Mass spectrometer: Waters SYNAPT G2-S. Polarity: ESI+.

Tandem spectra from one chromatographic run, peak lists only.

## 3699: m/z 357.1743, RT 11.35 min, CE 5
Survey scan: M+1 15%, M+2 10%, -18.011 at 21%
# MZ	Abundance
101.8855	100.0
339.1674	87.7
159.0453	80.7
195.0222	76.9
81.9597	70.2
318.0137	59.7
317.0667	54.4
325.8760	54.4
201.2356	47.4
326.3894	47.4
128.0387	45.6
278.2018	42.1
284.2621	42.1
352.0043	35.1
195.0277	35.0
53.9051	33.3
300.1110	31.6
94.1123	28.1
67.0037	26.3
326.2160	26.3

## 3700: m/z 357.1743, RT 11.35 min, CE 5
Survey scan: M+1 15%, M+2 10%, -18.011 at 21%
# MZ	Abundance
357.1759	100.0
345.2555	74.6
319.1054	69.6
325.2095	69.6
223.0247	68.0
311.3328	68.0
135.0531	61.3
195.0249	58.0
121.0077	53.0
315.1173	46.4
221.0789	43.1
340.1632	33.2
354.0557	31.5
137.0011	29.8
175.8066	29.8
280.1241	29.8
180.0341	28.2
317.0081	26.5
195.0158	24.9
201.0111	24.9

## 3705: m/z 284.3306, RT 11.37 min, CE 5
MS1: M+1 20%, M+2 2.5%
# MZ	Abundance
284.3276	100.0
106.0777	55.7
269.2586	47.3
195.0783	46.4
252.0568	45.5
185.1715	44.6
151.1149	37.1
227.1871	28.8
225.0716	26.0
175.8558	25.1
123.8590	24.1
181.2115	24.1
168.0930	23.2
175.9409	23.2
81.9570	22.3
112.9989	22.3
113.9536	20.4
109.9635	19.5
130.8262	19.5
261.9735	18.6
274.3437	17.6
208.8948	16.7
255.2332	16.7
94.1064	16.6
55.9181	14.9
234.0249	13.9

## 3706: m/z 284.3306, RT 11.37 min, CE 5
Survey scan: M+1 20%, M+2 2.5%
# MZ	Abundance
284.3320	100.0
180.9793	7.9
189.8584	7.9
201.0889	6.7
159.1086	6.1
239.9881	5.8
241.0675	5.8
245.8871	5.5
85.0201	4.5

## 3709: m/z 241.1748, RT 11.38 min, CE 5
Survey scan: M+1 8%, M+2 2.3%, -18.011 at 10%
# MZ	Abundance
206.9252	100.0
241.1765	85.0
68.0683	79.6
216.7480	74.6
172.8558	54.2
114.9304	42.4
70.9870	39.0
169.8681	37.3
175.0471	32.2
72.9274	30.5
180.0016	23.7
229.7591	23.7
231.9542	23.7

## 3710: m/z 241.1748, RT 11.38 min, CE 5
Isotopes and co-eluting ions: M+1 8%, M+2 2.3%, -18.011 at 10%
# MZ	Abundance
241.1736	100.0
74.9310	32.4
141.9514	31.5
225.1224	29.6
187.8827	21.0
227.1378	21.0
199.8548	20.0
138.1763	18.1
202.0244	18.1
139.8697	14.3
144.0510	14.3
203.9791	14.3
147.8396	13.4
173.8588	13.4

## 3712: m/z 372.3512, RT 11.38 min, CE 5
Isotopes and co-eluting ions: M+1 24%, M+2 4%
# MZ	Abundance
372.3542	100.0
283.2632	75.9
88.9042	57.4
290.8358	45.4
292.1615	37.0
179.1713	32.4
80.9666	29.6
152.0347	28.7
354.1175	26.9
192.9213	25.0
150.0464	23.1
280.2156	23.1
93.0633	22.2
344.1527	22.2
66.0397	21.3
247.9312	19.4
253.8957	19.4
318.3158	19.4
226.8439	18.5
227.0253	17.6
319.1326	16.7
198.0031	14.8
84.0831	13.9
103.0349	13.0
170.9630	13.0

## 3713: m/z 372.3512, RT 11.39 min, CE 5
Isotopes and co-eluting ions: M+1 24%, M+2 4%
# MZ	Abundance
283.2637	100.0
372.3469	57.9
372.3566	48.1
242.7253	18.9
234.1125	16.1
284.2658	13.3
121.0077	12.8
311.0691	12.2
357.1672	11.7
251.0334	11.1
184.0341	10.0
347.1461	9.4
358.9802	8.9
215.0485	8.3
118.9905	7.8

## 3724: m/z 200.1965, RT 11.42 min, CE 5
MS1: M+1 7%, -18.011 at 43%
# MZ	Abundance
168.0222	100.0
116.9690	35.3
200.1949	31.2
140.0789	19.7
96.9497	19.5
84.0538	18.0
136.9480	16.4
102.0038	15.6
172.0696	15.6
183.1192	15.6
116.1172	14.8

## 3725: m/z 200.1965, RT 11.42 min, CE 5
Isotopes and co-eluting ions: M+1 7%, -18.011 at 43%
# MZ	Abundance
200.1973	100.0
154.9641	92.3

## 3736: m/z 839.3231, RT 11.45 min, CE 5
# MZ	Abundance
839.3298	100.0
430.6660	57.2
257.2607	35.4
291.9465	32.6
426.1096	29.7
312.8309	28.2
482.3285	28.2
69.0641	27.5
680.3852	27.5
819.8334	27.5
336.1434	26.8
772.2365	26.8
328.6755	26.0
434.9905	26.0
801.4744	26.0
184.9055	24.6
491.7032	24.6
295.0795	23.2
529.4415	23.2
563.5743	23.2
824.3513	23.2
147.0209	21.7
306.0512	21.7
435.9844	21.7
471.8172	21.0
563.0508	21.0
718.2815	21.0
806.2298	21.0

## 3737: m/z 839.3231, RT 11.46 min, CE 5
# MZ	Abundance
839.3218	100.0
642.5637	32.4
775.5320	25.7
467.2430	24.3
74.0158	21.4
123.0212	21.4
732.8736	21.0
745.3668	20.0
299.3751	17.6
639.6797	16.7
673.6501	16.2
682.6719	14.8
453.9018	13.8
305.1524	13.3
462.3715	13.3
563.5967	13.3
532.3999	12.4
238.7323	11.9
409.3025	11.9
325.8603	11.0
351.4252	11.0
458.3492	11.0
329.7805	10.0
740.2141	10.0
491.7991	9.5
550.2894	9.1
800.9138	9.1
718.7386	8.1

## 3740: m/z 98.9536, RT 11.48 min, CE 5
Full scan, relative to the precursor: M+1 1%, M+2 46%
# MZ	Abundance
60.5205	100.0

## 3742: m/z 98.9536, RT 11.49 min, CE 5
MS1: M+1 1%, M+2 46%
# MZ	Abundance
77.2797	100.0

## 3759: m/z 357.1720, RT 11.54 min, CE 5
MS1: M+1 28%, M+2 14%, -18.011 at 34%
# MZ	Abundance
270.0177	100.0
357.1684	94.9
144.0938	71.0
179.0294	57.8
216.8991	56.6
99.0189	55.3
152.8712	54.0
325.2236	52.6
188.7822	46.0
51.9452	42.9
248.7812	39.4
109.9880	38.2
51.9493	35.5
338.7295	35.5
79.0307	31.6
197.0403	30.3
278.7812	29.0
268.9485	27.6
325.9599	27.6
197.9008	26.3
158.0022	26.3
180.0323	25.0
197.0235	25.0
221.2822	25.0
301.1760	22.4
78.9681	21.1
169.2168	21.1
240.0721	21.1

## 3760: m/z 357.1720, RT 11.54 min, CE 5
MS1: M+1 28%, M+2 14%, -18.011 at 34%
# MZ	Abundance
199.8872	100.0
179.0278	99.9
97.8807	94.6
113.0295	81.1
118.9893	64.8
121.0076	59.5
190.2167	59.5
341.1713	56.7
237.0701	51.4
265.2402	51.4
141.1404	43.2
225.2036	40.6
255.1627	40.6
325.2138	40.6
355.3452	40.6
119.0811	37.8
350.0261	37.8

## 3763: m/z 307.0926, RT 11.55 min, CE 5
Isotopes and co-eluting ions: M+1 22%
# MZ	Abundance
307.0915	100.0
152.8925	49.5
294.8200	42.6
288.0961	35.7
195.0705	31.1
109.0950	29.9
221.8192	27.6
260.1291	27.6
89.9052	27.3
150.0857	25.3
111.0321	24.2
266.2926	24.2
270.8158	24.1
281.0017	21.9
66.9748	20.7
154.0626	20.7
288.7308	20.7
51.9002	19.6
259.0106	19.6
277.9202	19.6
163.0699	18.4
252.8840	18.4
241.9455	17.3

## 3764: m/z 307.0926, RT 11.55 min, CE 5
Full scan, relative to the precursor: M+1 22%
# MZ	Abundance
154.9836	100.0
307.0913	96.8
163.0663	47.3
266.2421	41.9
61.0198	34.4
138.9790	25.8
289.8870	24.7
218.1499	23.7
204.8896	21.5
249.2200	17.2

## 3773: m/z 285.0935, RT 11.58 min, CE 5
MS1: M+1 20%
# MZ	Abundance
285.0923	100.0
87.0844	26.4
221.0795	21.2
229.8275	21.2
276.8705	18.6
186.0525	15.0
215.1669	14.0
142.0633	13.5
244.9727	12.4
209.2059	11.4
238.1482	11.4
54.0310	10.9
193.8661	10.9
241.0611	9.8
267.2071	8.8
94.9684	7.8
187.0343	7.8
246.7788	7.8
243.8843	7.2

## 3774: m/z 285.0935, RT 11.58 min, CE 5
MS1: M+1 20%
# MZ	Abundance
127.1036	100.0
250.1510	94.4
279.2795	66.0
217.8884	64.1
220.1883	60.4
213.0730	58.5
217.1202	43.4
72.9501	39.6
258.0604	37.7
97.1366	35.9
239.7682	34.0
242.9065	30.2
285.0910	28.3
266.9361	26.4

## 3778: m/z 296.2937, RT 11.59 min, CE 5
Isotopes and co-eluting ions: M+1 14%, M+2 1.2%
# MZ	Abundance
296.2926	100.0
160.8695	70.7
229.9055	67.2
294.2910	56.9
265.1874	55.2
264.8992	53.5
159.8400	48.3
250.8370	39.7
188.1543	37.9
166.1998	36.2
155.9510	34.5
280.8276	34.5
185.1471	32.8
266.2925	32.8
190.8307	31.0
226.8034	31.0
179.1390	29.3
215.8526	27.6
255.8549	27.6
100.8493	25.9
120.0382	25.9
166.8479	25.9
185.7742	24.1
188.0690	24.1
220.0991	24.1
220.9983	24.1

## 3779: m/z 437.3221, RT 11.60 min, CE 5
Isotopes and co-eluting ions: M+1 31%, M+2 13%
# MZ	Abundance
334.3972	100.0
437.3192	98.9
270.7334	62.4
399.4412	59.1
432.2566	39.8
227.2627	35.5
430.7542	32.3
291.2360	28.0
343.2570	18.3
331.9960	17.2
424.4832	17.2

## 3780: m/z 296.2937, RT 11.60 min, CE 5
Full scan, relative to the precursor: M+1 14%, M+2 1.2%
# MZ	Abundance
296.2943	100.0
60.9167	27.1
255.1063	22.6
206.0644	21.8
255.0596	20.3
231.8459	19.5
271.1836	16.5
290.7964	15.8
197.0522	15.0
195.1592	12.8
257.0643	12.8
142.9534	12.0
278.8077	12.0
191.1738	11.3

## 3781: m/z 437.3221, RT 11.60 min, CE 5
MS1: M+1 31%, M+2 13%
# MZ	Abundance
437.3161	100.0
422.0122	60.5
338.3032	58.1
369.2844	53.2
316.9403	36.3
90.0909	33.9
317.1130	33.9

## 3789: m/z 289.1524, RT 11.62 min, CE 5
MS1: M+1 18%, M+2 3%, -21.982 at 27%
# MZ	Abundance
73.0796	100.0
289.1501	100.0
56.9540	68.0
280.9513	60.8
250.8579	42.3
235.9975	41.2
102.9849	40.2
276.8452	39.2
270.3277	37.1
137.0738	36.1
110.1086	29.9
276.8705	26.8
201.9561	24.7
209.9131	22.7
236.2563	22.7
83.8731	20.6
281.9955	20.6
89.0501	19.6
257.8325	19.6
253.1787	18.6
260.3112	18.6
284.7356	18.6
132.8649	17.5
237.1366	16.5
77.9573	15.5
111.9496	15.5
207.8288	15.5
218.1034	15.5

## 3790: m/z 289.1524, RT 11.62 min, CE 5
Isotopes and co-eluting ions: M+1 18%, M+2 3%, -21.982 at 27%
# MZ	Abundance
122.0726	100.0
289.1524	89.5
176.0505	54.0
248.8449	52.6
252.0925	38.2
158.8646	35.5
181.7903	27.6
202.7656	25.0
273.1876	21.1
70.9034	18.4

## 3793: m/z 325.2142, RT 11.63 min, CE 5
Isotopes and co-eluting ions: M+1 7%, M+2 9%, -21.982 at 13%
# MZ	Abundance
112.0696	100.0
215.0208	83.3
156.8429	75.9
275.0579	74.1
299.9982	62.9
98.9766	53.7
180.2243	48.1
257.2638	48.1
323.7130	46.3
157.9637	42.6
186.2137	42.6
237.2416	40.7
293.1833	40.7
127.1524	38.9
281.1866	37.0
133.8923	35.2
175.7992	35.2
103.0459	33.3
152.9928	33.3
187.0797	31.5
217.8497	31.5
310.8645	31.5
69.0816	29.6
198.0466	27.8
304.2782	27.8
216.0261	25.9

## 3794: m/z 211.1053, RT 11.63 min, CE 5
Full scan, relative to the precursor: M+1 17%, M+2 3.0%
# MZ	Abundance
79.7472	100.0
98.9753	77.6
89.3436	53.1
183.1396	51.0
127.5469	40.8
75.2737	34.7
78.5008	28.6

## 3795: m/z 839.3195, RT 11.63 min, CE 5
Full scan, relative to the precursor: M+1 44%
# MZ	Abundance
598.8800	100.0
537.6379	30.2
699.4434	29.4
389.9618	27.0
736.6498	20.6
159.9754	19.0
615.4893	17.5
839.3155	17.3
702.2275	16.7
530.7897	15.1
645.2349	15.1
167.1258	12.7
247.7222	12.7
445.9533	12.7
503.3094	12.7
724.6537	12.7
732.7886	12.7
746.9541	12.7
574.7919	11.9
732.1541	11.9
699.3027	11.1

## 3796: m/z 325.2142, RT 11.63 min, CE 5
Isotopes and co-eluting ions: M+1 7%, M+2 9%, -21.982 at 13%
# MZ	Abundance
325.2127	100.0
266.2848	31.9
152.0560	24.8
215.0220	23.4
223.1404	19.2
159.0203	17.0
171.0728	14.9
77.9141	14.0
219.1094	13.5
245.1853	13.5
233.0322	12.1
229.0930	10.6

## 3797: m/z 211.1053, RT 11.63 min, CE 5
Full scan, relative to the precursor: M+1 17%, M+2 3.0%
# MZ	Abundance
171.0213	100.0
151.1022	86.9
122.0586	82.6
172.9845	74.0

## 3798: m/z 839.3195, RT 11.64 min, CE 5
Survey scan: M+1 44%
# MZ	Abundance
839.3185	100.0
809.3485	62.0
251.9368	60.4
797.2654	44.9
839.3091	42.8
789.7969	29.4
150.9031	23.2
823.5249	21.7

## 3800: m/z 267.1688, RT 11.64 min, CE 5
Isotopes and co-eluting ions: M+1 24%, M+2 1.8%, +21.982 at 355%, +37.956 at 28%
# MZ	Abundance
98.9774	100.0
213.0356	72.6
155.0388	70.9
67.8855	51.6
165.9743	38.9
243.0674	33.5
241.0671	33.2
212.1102	32.6
194.9613	31.6
160.1329	27.4
185.0299	27.4
188.8867	24.2
205.0405	23.2
241.0618	23.1
115.0542	22.1
243.0609	21.8
193.1536	21.1
227.0426	20.0
243.1949	20.0
80.9980	18.9
137.1033	16.8
207.8101	16.8
233.1874	16.8
113.1235	15.8
166.0070	15.8
222.8820	15.8

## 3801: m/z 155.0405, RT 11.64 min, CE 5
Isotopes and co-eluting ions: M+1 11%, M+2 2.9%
# MZ	Abundance
115.9584	100.0
95.8357	97.1
65.5576	91.0
144.3531	50.0
151.1535	50.0
151.3091	47.1

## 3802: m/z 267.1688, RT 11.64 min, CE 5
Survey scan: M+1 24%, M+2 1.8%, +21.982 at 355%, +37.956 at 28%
# MZ	Abundance
98.9761	100.0
267.1686	27.1
241.0615	24.4
198.8819	23.9
251.0867	22.3
237.0566	18.6
226.0375	18.1
103.8689	16.0
165.0632	16.0
228.1102	14.4
184.0272	13.8
109.0904	13.3
187.1873	12.8
157.0482	11.7
242.0607	11.7
155.0375	10.6
214.0341	10.6
220.0721	8.0

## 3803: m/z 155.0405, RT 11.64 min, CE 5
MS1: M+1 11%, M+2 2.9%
# MZ	Abundance
117.9508	100.0
80.9639	70.8

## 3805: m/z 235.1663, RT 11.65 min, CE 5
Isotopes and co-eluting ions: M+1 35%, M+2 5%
# MZ	Abundance
235.1640	100.0
127.1621	53.3
134.8245	50.5
220.2046	32.4
196.9954	28.6
221.2079	27.6
217.1148	26.7
107.0793	25.7
167.1880	25.7
88.8698	22.9
181.0580	22.9
71.8965	20.9
195.1223	20.9
95.0406	20.0
195.0241	20.0
146.0016	19.0
67.0061	18.8
161.9871	18.1
178.9668	18.1
173.9019	17.1
191.8106	16.2
76.9242	15.2
179.1014	14.3
188.8537	14.3
195.9758	14.3
85.1141	13.3

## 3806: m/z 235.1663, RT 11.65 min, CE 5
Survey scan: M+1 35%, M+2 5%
# MZ	Abundance
235.1682	100.0
179.1038	29.7
179.0978	19.6
156.1764	13.5
179.0282	12.8
177.0040	11.4

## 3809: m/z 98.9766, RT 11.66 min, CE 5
# MZ	Abundance
98.9783	100.0
70.9297	90.5

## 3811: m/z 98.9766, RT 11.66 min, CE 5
# MZ	Abundance
80.9666	100.0
71.2961	91.6
98.9758	77.8

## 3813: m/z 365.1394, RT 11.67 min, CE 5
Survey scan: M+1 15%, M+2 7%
# MZ	Abundance
365.1419	100.0
280.9549	21.0
53.8962	17.5
275.0898	16.5
327.1501	16.1
273.8717	13.7
251.0825	11.9
59.9390	11.6
341.2073	11.2
250.0758	9.5
349.6684	9.5
322.9349	8.4
221.8293	8.1
277.1614	8.1
254.0447	7.4
59.9357	7.0
142.1750	7.0
159.1113	7.0
351.9807	7.0
209.1545	6.7
175.8036	6.3
257.1921	6.3
137.0534	6.0
182.8805	6.0
348.3722	5.6
245.8389	5.3
132.8450	4.9
335.9365	4.9

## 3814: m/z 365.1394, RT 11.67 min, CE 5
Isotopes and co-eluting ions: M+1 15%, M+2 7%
# MZ	Abundance
365.1386	100.0
159.0920	17.8
248.3001	15.7
181.8375	14.5
167.7962	11.4
341.2917	11.1
275.1491	9.6
111.8838	7.2
115.1037	5.7
299.7772	5.7
244.2467	4.5

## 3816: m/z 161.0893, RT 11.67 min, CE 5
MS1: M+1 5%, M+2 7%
# MZ	Abundance
62.9596	100.0
124.0707	93.6
148.1687	80.9
161.0897	80.9
119.0799	61.5
116.9552	51.1
148.0663	44.7
52.0151	38.3
133.0606	35.7
96.9113	31.9
98.9118	31.9
134.0595	29.8

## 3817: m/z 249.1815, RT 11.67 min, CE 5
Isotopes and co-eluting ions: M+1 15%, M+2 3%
# MZ	Abundance
162.0946	100.0
161.0901	72.2
249.1815	57.7
178.0708	57.0
175.1044	40.5
245.0081	34.2
215.1803	31.6
179.0805	31.5
222.0996	27.9
118.0731	25.3
193.0427	25.3
123.1059	19.9
192.9687	19.0
128.8647	17.7
206.0063	17.7

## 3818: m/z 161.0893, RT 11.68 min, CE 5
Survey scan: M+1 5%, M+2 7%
# MZ	Abundance
161.0926	100.0
119.0770	93.3
161.0859	66.7
112.0436	64.3
110.0605	44.4
131.9837	42.2
133.0628	42.2

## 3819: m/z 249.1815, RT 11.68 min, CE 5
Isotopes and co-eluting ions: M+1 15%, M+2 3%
# MZ	Abundance
161.0889	100.0
249.1812	28.6
169.2119	11.6
205.9860	10.6
137.1245	10.1
206.1083	10.1
150.0441	9.6
119.0402	9.1
133.0589	9.1
116.8637	7.1

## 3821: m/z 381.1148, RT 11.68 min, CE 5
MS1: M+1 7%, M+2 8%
# MZ	Abundance
381.1173	100.0
276.1071	82.1
132.1745	48.7
155.0353	46.4
242.0320	36.9
113.9558	33.3
378.7562	32.2
239.1071	26.2
183.2017	25.0
231.0334	25.0
259.7767	25.0
280.8311	25.0
257.7249	22.6
307.1157	22.6
306.1594	21.4
57.9879	20.2
286.8362	20.2
336.9343	20.2
362.1038	20.2
178.9050	19.0
289.1525	19.0
365.2193	19.0
209.0073	17.9
219.0073	17.9
282.8301	17.9
180.8295	16.7

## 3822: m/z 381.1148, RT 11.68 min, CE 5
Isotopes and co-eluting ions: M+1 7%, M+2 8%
# MZ	Abundance
361.7129	100.0
323.2099	96.5
270.3181	87.9
140.9221	62.1
316.8231	55.2
300.8744	37.9
339.1566	32.8
320.6570	29.3
281.8195	25.9
342.9500	25.9

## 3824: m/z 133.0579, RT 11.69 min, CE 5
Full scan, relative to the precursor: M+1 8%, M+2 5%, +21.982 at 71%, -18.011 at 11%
# MZ	Abundance
133.0567	100.0
99.4600	67.9
97.1709	44.3
56.9461	27.8
91.7171	24.7
114.3890	24.7
120.2443	23.4
67.0210	20.6
125.3124	20.6
55.3759	19.6
101.6539	19.4
100.5408	18.6
92.7374	16.5
74.1693	16.4
66.1134	15.5
76.2472	15.5

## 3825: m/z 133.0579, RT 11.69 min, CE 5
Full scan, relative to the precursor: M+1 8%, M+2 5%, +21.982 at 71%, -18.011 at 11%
# MZ	Abundance
84.9478	100.0
133.0591	94.3
109.5109	35.2

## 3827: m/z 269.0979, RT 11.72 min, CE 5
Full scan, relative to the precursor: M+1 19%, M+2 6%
# MZ	Abundance
269.0947	100.0
183.0604	14.5
241.0612	13.8
242.0327	10.4
253.1741	10.4
